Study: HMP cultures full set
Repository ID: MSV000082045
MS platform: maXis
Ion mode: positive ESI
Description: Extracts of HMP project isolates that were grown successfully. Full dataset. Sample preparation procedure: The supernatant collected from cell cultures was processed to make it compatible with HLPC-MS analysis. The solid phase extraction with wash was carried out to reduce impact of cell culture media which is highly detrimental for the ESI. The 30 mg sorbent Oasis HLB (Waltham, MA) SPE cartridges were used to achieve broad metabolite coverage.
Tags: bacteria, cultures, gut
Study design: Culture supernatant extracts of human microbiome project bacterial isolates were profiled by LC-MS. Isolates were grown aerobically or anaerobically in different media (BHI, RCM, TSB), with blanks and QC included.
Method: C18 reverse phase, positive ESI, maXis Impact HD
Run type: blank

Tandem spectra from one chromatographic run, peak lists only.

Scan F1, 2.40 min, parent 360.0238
229.0429  100%
200.0402  40%
360.0226  31%
86.0475  27%
103.9973  18%
201.0083  11%
183.0217  10%
245.0080  10%
230.0453  10%
141.0303  9%
228.9917  8%
228.0243  8%
120.0160  7%
155.0402  7%

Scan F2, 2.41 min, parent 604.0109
604.0102  100%
489.0022  40%
136.0048  33%
169.0486  29%
226.9917  19%
260.9964  17%
233.0153  15%
197.0323  13%
116.0090  12%
360.0200  11%
441.0248  9%
326.0160  8%
490.0052  8%
229.0069  6%

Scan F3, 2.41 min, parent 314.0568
201.0244  100%
86.0471  72%
157.0537  51%
197.0311  30%
186.0324  25%
155.0396  24%
132.0345  21%
314.0564  20%
283.9875  19%
185.0372  18%
169.0494  17%
112.0524  15%
155.0026  13%
214.0146  11%

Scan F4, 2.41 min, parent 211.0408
211.0411  100%
86.0470  13%
183.0571  9%
153.9944  9%
155.0778  5%
138.0560  4%
98.0040  3%
114.0308  1%
152.9855  1%
127.0165  1%
155.0048  1%
194.0230  1%
184.0599  1%
126.0191  1%

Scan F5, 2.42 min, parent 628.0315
415.0209  100%
416.0226  22%
155.0027  17%
283.9876  15%
186.0320  10%
628.0317  9%
127.0201  8%
243.0160  6%
141.0293  5%
186.9792  4%
197.0310  4%
214.0142  4%
417.0284  3%
132.0336  3%

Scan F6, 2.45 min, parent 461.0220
229.0424  100%
204.9989  13%
157.0175  11%
230.0448  9%
232.9815  5%
103.9957  2%
101.0156  2%
86.0471  1%
206.0018  1%
113.0110  1%
360.0203  1%

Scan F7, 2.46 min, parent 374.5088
244.0461  100%
166.9977  80%
86.0469  61%
243.0148  59%
232.9811  46%
185.0001  37%
215.0323  27%
83.9953  25%
84.0323  23%
242.0320  21%
245.0472  21%
101.9997  18%
217.0252  18%
147.0376  17%

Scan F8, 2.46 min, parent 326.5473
244.0098  100%
185.0721  45%
86.0471  40%
169.0478  25%
147.0009  24%
213.0541  19%
197.0305  17%
226.9908  16%
310.0625  16%
129.9817  15%
245.0123  11%
83.9962  8%
191.0512  5%
186.0747  4%

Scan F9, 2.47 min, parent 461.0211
229.0422  100%
204.9989  14%
230.0451  12%
157.0169  11%
232.9807  5%
101.0156  3%
103.9960  2%
86.0461  2%
183.0573  2%
206.0023  1%
360.0224  1%
231.0502  1%

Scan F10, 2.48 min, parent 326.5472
244.0094  100%
185.0723  46%
86.0467  41%
169.0477  26%
147.0003  26%
213.0546  19%
129.9809  17%
197.0308  16%
226.9905  15%
310.0629  14%
245.0117  12%
128.0393  8%
83.9952  7%
191.0509  4%

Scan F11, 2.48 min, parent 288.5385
110.0116  100%
116.0085  70%
251.0272  47%
223.0451  38%
86.0472  28%
178.0438  27%
111.0140  6%
252.0300  6%
224.0478  5%
161.0274  5%
117.0097  4%
83.0118  3%
95.0067  3%
206.0263  2%

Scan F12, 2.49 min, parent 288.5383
110.0112  100%
116.0082  99%
251.0270  61%
223.0450  42%
86.0469  33%
178.0439  20%
252.0302  8%
111.0138  7%
117.0109  6%
224.0467  6%
161.0273  5%
137.9941  4%
211.0394  3%
183.0569  3%

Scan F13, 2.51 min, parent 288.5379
110.0111  100%
116.0081  79%
251.0265  49%
223.0451  42%
86.0467  26%
178.0439  21%
252.0279  7%
224.0475  5%
111.0132  5%
161.0265  5%
117.0109  4%
137.9937  4%
83.0110  3%
206.0247  3%

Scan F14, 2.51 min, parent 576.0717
576.0712  100%
326.0483  58%
251.0265  57%
223.0447  42%
110.0112  40%
178.0438  30%
211.0387  28%
183.0569  27%
461.0634  21%
116.0076  12%
327.0508  10%
229.0410  9%
252.0289  7%
224.0465  5%

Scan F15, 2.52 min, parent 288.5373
110.0109  100%
116.0076  74%
251.0267  45%
223.0440  36%
86.0466  25%
178.0433  21%
111.0120  5%
252.0266  5%
117.0102  4%
224.0469  4%
83.0124  3%
137.9928  3%
179.0468  3%
95.0067  3%

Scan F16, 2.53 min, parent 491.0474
229.0408  100%
136.0039  22%
230.0433  11%
235.0272  10%
344.0127  6%
263.0091  5%
120.0168  3%
245.0079  3%
137.0070  2%
217.0253  2%
226.9899  2%
373.9897  2%
199.0093  2%
236.0296  1%

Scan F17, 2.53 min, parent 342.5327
86.0465  100%
243.0134  63%
118.0224  43%
197.0293  39%
229.9988  32%
212.9813  32%
185.0709  21%
215.0322  21%
229.0405  18%
213.0511  11%
132.9916  11%
83.9944  10%
244.0172  9%
101.9986  8%

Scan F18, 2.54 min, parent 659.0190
244.9923  100%
488.9954  71%
659.0181  28%
217.0253  21%
489.9989  19%
415.0309  17%
245.9942  12%
268.0331  9%
387.0501  9%
657.0005  8%
120.0159  5%
391.9898  5%
171.0243  4%
416.0355  4%

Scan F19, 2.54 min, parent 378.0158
86.0462  100%
211.9980  82%
229.0405  76%
166.9951  28%
244.0079  25%
202.9657  18%
120.0168  16%
315.9932  16%
115.0228  15%
308.9944  14%
156.9792  14%
184.0148  13%
174.9813  12%
132.0320  12%

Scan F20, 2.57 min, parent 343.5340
229.0410  100%
214.0213  45%
169.0210  29%
86.0454  28%
186.0405  26%
112.0253  24%
142.0228  19%
127.0182  17%
132.0320  17%
156.0129  16%
183.0188  15%
197.0021  15%
155.0012  15%
230.0415  12%

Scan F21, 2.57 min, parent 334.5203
201.0220  100%
211.9964  60%
86.0456  48%
229.0388  44%
166.9960  18%
156.0198  16%
184.0136  14%
308.9969  11%
229.0037  11%
125.0038  10%
166.0017  7%
194.9779  7%
141.0294  7%
120.0150  6%

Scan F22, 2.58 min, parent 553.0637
326.0467  100%
229.0396  20%
327.0494  17%
200.0383  10%
228.0197  6%
325.0266  5%
155.0374  3%
230.0420  3%
86.0462  2%
328.0504  2%
183.0195  2%
553.0618  2%
141.0276  2%
201.0405  1%

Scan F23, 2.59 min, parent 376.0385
229.0400  100%
120.0158  37%
376.0369  31%
217.0242  18%
245.0058  17%
230.0426  9%
86.0463  4%
121.0171  3%
102.9982  3%
246.0083  2%
183.0568  2%
218.0269  2%
244.0059  2%
185.0715  2%

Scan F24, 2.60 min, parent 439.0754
211.0374  100%
439.0755  85%
324.0678  62%
183.0555  47%
229.0396  35%
326.0461  35%
86.0461  29%
116.0071  17%
325.0708  11%
212.0402  10%
327.0484  6%
184.0584  4%
230.0417  4%
98.0046  4%

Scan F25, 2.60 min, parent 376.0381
229.0397  100%
376.0375  32%
120.0154  27%
217.0241  17%
245.0055  17%
230.0429  9%
86.0458  6%
121.0186  3%
116.0059  3%
218.0251  3%
246.0074  2%
132.0320  2%
231.0458  2%
183.0531  2%

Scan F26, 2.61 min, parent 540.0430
215.0301  100%
200.0374  67%
86.0455  20%
228.0198  18%
216.0328  13%
183.0550  13%
155.0370  11%
183.0183  10%
308.0457  8%
316.0306  8%
201.0390  8%
211.0367  8%
141.0281  7%
537.0359  5%

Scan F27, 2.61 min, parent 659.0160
659.0148  100%
344.0117  40%
141.0277  18%
169.0100  15%
226.9883  14%
199.0065  12%
229.0036  11%
491.0102  11%
120.0153  11%
217.0230  8%
345.0145  6%
244.9982  6%
656.9967  6%
316.0074  6%

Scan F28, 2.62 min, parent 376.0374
229.0392  100%
120.0155  37%
376.0367  34%
245.0058  22%
217.0231  20%
86.0459  9%
230.0415  6%
116.0068  6%
185.0701  4%
183.0548  3%
218.0264  3%
136.0036  3%
213.0495  3%
132.0302  2%

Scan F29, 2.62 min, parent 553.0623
326.0455  100%
360.0139  32%
229.0391  28%
327.0481  18%
263.0070  15%
200.0378  9%
228.0192  5%
86.0460  4%
325.0261  3%
230.0428  3%
155.0371  3%
98.0041  3%
125.9868  3%
141.0267  2%

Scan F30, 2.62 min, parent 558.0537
360.0138  100%
361.0164  24%
263.0077  19%
199.0429  3%
171.0606  3%
264.0102  3%
362.0177  2%
296.0496  2%
327.0482  2%
326.0462  1%
195.0124  1%
